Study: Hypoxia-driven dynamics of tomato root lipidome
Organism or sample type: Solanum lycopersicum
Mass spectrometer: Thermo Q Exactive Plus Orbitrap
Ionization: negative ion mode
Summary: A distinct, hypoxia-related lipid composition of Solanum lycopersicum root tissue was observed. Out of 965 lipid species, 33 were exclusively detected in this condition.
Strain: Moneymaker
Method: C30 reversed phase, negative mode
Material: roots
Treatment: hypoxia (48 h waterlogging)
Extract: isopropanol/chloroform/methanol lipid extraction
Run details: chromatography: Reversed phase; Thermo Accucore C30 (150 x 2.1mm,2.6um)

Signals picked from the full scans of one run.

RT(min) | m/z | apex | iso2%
28.23 | 112.9908 | 5.3e4 | -
28.26 | 112.9800 | 2.2e5 | -
28.28 | 113.0241 | 1.1e5 | -
28.34 | 138.0184 | 3.5e5 | -
28.34 | 190.8794 | 8.0e4 | -
28.37 | 997.8075 | 1.6e5 | -
28.42 | 985.8075 | 3.0e5 | -
28.42 | 194.8775 | 8.7e4 | -
28.45 | 112.9976 | 9.3e4 | -
28.45 | 160.9173 | 9.1e4 | -
28.47 | 193.8786 | 7.9e4 | -
28.53 | 177.0395 | 7.3e4 | -
28.56 | 112.9805 | 2.2e5 | -
28.56 | 248.9713 | 8.3e4 | -
28.56 | 112.9975 | 7.4e4 | -
28.58 | 184.8889 | 1.9e5 | -
28.58 | 186.8872 | 1.3e5 | -
28.58 | 248.9496 | 8.1e4 | -
28.58 | 249.0855 | 5.8e4 | -
28.61 | 280.8983 | 2.3e5 | -
28.61 | 314.0971 | 1.5e5 | -
28.61 | 192.8896 | 1.3e5 | -
28.61 | 293.0492 | 1.2e5 | -
28.61 | 248.9735 | 9.0e4 | -
28.61 | 195.8787 | 7.1e4 | -
28.61 | 224.9988 | 5.2e4 | -
28.64 | 158.8921 | 1.0e5 | -
28.64 | 161.8885 | 5.9e4 | -
28.66 | 138.0184 | 3.8e5 | -
28.69 | 294.9502 | 1.8e5 | -
28.74 | 180.8831 | 5.3e4 | -
28.77 | 164.8880 | 7.7e4 | -
28.77 | 212.8452 | 6.2e4 | -
28.80 | 112.9802 | 2.5e5 | -
28.85 | 481.1617 | 1.4e5 | -
28.85 | 250.9645 | 1.4e5 | -
28.85 | 234.9235 | 7.3e4 | -
28.88 | 261.1343 | 1.2e5 | -
28.93 | 112.9975 | 8.2e4 | -
28.93 | 210.9158 | 6.9e4 | -
28.96 | 248.9466 | 1.1e5 | -
28.96 | 520.9097 | 9.4e4 | -
28.96 | 477.1613 | 5.7e4 | -
28.99 | 255.8221 | 1.4e5 | -
28.99 | 320.0598 | 1.1e5 | -
29.02 | 201.0761 | 1.2e5 | -
29.02 | 249.0888 | 6.9e4 | -
29.02 | 396.8909 | 5.3e4 | -
29.04 | 292.8678 | 2.5e5 | -
29.07 | 355.0735 | 7.5e4 | -
29.10 | 249.0850 | 5.7e4 | -
29.10 | 248.8296 | 5.2e4 | -
29.12 | 129.9744 | 1.1e5 | -
29.12 | 146.9220 | 6.7e4 | -
29.12 | 260.8777 | 5.7e4 | -
29.12 | 103.9751 | 5.2e4 | -
29.15 | 264.9344 | 3.1e5 | -
29.15 | 170.9432 | 2.4e5 | -
29.15 | 144.0266 | 1.8e5 | -
29.15 | 146.9648 | 1.6e5 | -
29.15 | 286.0269 | 9.3e4 | -
29.15 | 119.9456 | 7.6e4 | -
29.15 | 172.9403 | 7.5e4 | -
29.15 | 174.8281 | 6.5e4 | -
29.15 | 222.0436 | 6.0e4 | -
29.18 | 113.0239 | 1.8e5 | -
29.18 | 127.0363 | 9.0e4 | -
29.18 | 285.0315 | 8.1e4 | -
29.18 | 287.0021 | 5.0e4 | -
29.23 | 112.9805 | 2.3e5 | -
29.23 | 258.8756 | 1.3e5 | -
29.23 | 256.8749 | 8.6e4 | -
29.23 | 112.9975 | 8.3e4 | -
29.23 | 248.8344 | 6.7e4 | -
29.23 | 480.1634 | 6.5e4 | -
29.26 | 286.8653 | 2.2e5 | -
29.31 | 254.8753 | 5.3e4 | -
29.34 | 289.8662 | 2.4e5 | -
29.34 | 252.8769 | 7.8e4 | -
29.37 | 259.8156 | 7.1e4 | -
29.42 | 112.9909 | 5.2e4 | -
29.48 | 287.8661 | 4.0e5 | -
29.48 | 284.8670 | 3.6e5 | -
29.53 | 100.9321 | 5.4e5 | -
29.56 | 112.9976 | 9.0e4 | -
29.56 | 213.0762 | 5.1e4 | -
29.61 | 288.8648 | 4.0e5 | -
29.61 | 257.8189 | 1.4e5 | -
29.64 | 180.8586 | 2.4e5 | -
29.69 | 255.8760 | 8.4e4 | -
29.72 | 210.8483 | 5.1e5 | -
29.72 | 214.8509 | 3.3e5 | -
29.72 | 214.8458 | 2.6e5 | -
29.72 | 178.8581 | 1.9e5 | -
29.72 | 213.8465 | 1.3e5 | -
29.72 | 479.1611 | 1.1e5 | -
29.72 | 212.8452 | 9.7e4 | -
29.72 | 257.8763 | 5.1e4 | -
29.75 | 211.8501 | 2.8e5 | -
29.75 | 313.2385 | 2.3e5 | -
